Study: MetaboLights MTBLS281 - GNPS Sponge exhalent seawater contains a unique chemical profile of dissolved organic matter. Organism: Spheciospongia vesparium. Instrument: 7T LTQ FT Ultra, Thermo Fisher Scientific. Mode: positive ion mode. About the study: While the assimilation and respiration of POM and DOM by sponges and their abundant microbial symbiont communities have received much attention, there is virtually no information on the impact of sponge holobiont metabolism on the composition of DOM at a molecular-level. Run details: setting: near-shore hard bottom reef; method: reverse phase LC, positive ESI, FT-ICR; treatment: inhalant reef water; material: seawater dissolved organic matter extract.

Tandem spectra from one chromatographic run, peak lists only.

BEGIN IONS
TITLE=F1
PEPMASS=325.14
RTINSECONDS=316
307.156 100
268.144 69
269.165 34
279.089 16
308.121 14
289.046 11
281.220 8
280.156 5
263.134 4
306.248 4
264.150 4
293.253 4
265.116 4
234.965 4
297.079 4
212.073 3
244.140 2
316.256 2
END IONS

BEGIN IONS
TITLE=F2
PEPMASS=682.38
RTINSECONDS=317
664.079 100
638.205 38
665.090 23
629.064 15
627.966 12
647.176 10
577.330 9
645.970 8
602.222 8
477.446 8
600.183 8
497.270 7
666.236 7
651.220 7
592.275 7
636.241 6
592.972 6
620.178 6
328.096 5
585.956 5
663.549 4
469.151 4
550.175 4
608.351 4
385.133 4
602.930 4
633.157 4
474.173 4
668.517 4
589.090 4
625.343 4
480.007 3
631.800 3
562.425 3
358.145 3
613.787 3
END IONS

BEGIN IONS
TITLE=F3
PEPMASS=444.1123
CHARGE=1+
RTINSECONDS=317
426.157 100
425.196 35
427.023 20
408.916 16
400.130 15
408.011 14
399.253 12
398.098 8
381.067 6
407.086 5
397.132 4
390.116 4
382.129 4
380.038 4
384.052 3
383.152 3
435.280 3
362.372 3
401.122 3
390.729 3
371.310 2
372.213 2
263.128 2
370.140 2
416.166 2
364.098 2
END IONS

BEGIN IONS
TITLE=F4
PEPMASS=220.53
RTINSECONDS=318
203.039 100
202.069 60
179.020 20
177.015 14
175.007 14
163.953 14
174.111 14
178.012 13
176.190 12
192.022 11
136.063 10
160.961 9
160.099 8
203.960 7
193.218 7
162.015 5
165.035 5
139.052 4
109.951 4
190.186 4
163.048 4
149.954 4
135.082 4
129.076 3
149.066 3
184.028 2
153.088 2
121.006 2
105.027 2
END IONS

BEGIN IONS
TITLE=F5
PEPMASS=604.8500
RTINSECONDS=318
587.095 100
586.160 96
560.154 21
568.172 19
561.166 16
569.209 15
558.968 15
596.196 9
551.059 9
524.040 7
588.126 7
585.596 6
595.184 6
543.131 6
419.142 6
541.690 5
539.860 4
540.919 4
558.154 4
531.257 4
500.137 4
515.374 4
452.025 4
551.983 4
516.165 3
531.862 3
470.119 3
386.922 3
542.237 3
421.294 3
456.913 3
562.038 3
546.457 2
364.216 2
545.188 2
485.221 2
END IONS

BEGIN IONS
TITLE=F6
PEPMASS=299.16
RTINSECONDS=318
281.021 100
282.035 23
280.159 16
253.063 16
238.068 8
239.061 8
263.128 8
271.111 6
240.056 5
255.130 5
254.066 4
237.066 4
256.086 4
252.137 4
236.075 4
227.057 3
216.809 3
267.109 3
266.080 3
264.148 3
211.154 3
262.213 2
225.195 2
220.976 2
210.009 2
223.161 2
END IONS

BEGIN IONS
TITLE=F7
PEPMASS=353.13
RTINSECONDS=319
335.049 100
336.045 15
334.226 12
307.048 12
309.101 12
317.019 11
291.087 7
308.124 6
292.005 4
293.000 3
290.046 3
289.045 3
325.098 3
320.959 3
278.912 3
294.336 3
318.081 3
295.196 3
310.115 2
END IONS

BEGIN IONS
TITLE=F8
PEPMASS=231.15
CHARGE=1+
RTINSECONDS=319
212.996 100
202.916 24
113.967 21
187.078 21
195.179 20
214.062 20
114.927 19
127.012 17
185.071 15
171.052 14
145.134 10
96.964 10
83.882 10
189.047 8
221.929 8
188.096 7
196.027 7
126.035 6
156.893 6
97.975 5
128.128 5
112.851 5
174.974 4
152.150 4
153.102 4
154.054 4
95.983 4
112.036 4
124.983 3
222.788 3
185.992 3
170.057 3
86.076 3
199.105 3
165.026 3
102.929 3
END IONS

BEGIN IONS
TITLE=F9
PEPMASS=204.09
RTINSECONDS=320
186.036 100
125.918 27
168.066 19
162.094 15
186.964 13
176.183 12
138.034 8
158.040 7
144.003 5
188.960 5
160.145 4
159.066 4
174.184 3
163.096 3
END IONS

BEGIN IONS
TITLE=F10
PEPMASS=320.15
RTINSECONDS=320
302.029 100
320.152 19
303.038 12
284.155 11
276.066 10
258.128 10
274.063 7
230.122 5
292.109 3
285.077 3
246.115 2
277.959 2
256.070 2
260.172 2
234.277 2
248.184 2
END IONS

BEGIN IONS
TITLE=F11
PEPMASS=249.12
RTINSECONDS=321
230.998 100
205.064 17
230.180 14
203.043 13
232.104 11
221.073 9
204.107 8
206.163 5
216.960 5
206.967 5
164.152 5
189.075 4
188.118 4
178.019 4
190.188 4
97.920 4
192.235 3
191.225 3
219.166 2
162.980 2
END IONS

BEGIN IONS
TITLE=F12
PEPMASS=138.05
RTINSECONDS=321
95.949 100
120.041 46
109.935 41
110.919 32
120.944 30
96.914 22
81.999 20
108.892 12
97.969 6
92.870 3
55.898 3
END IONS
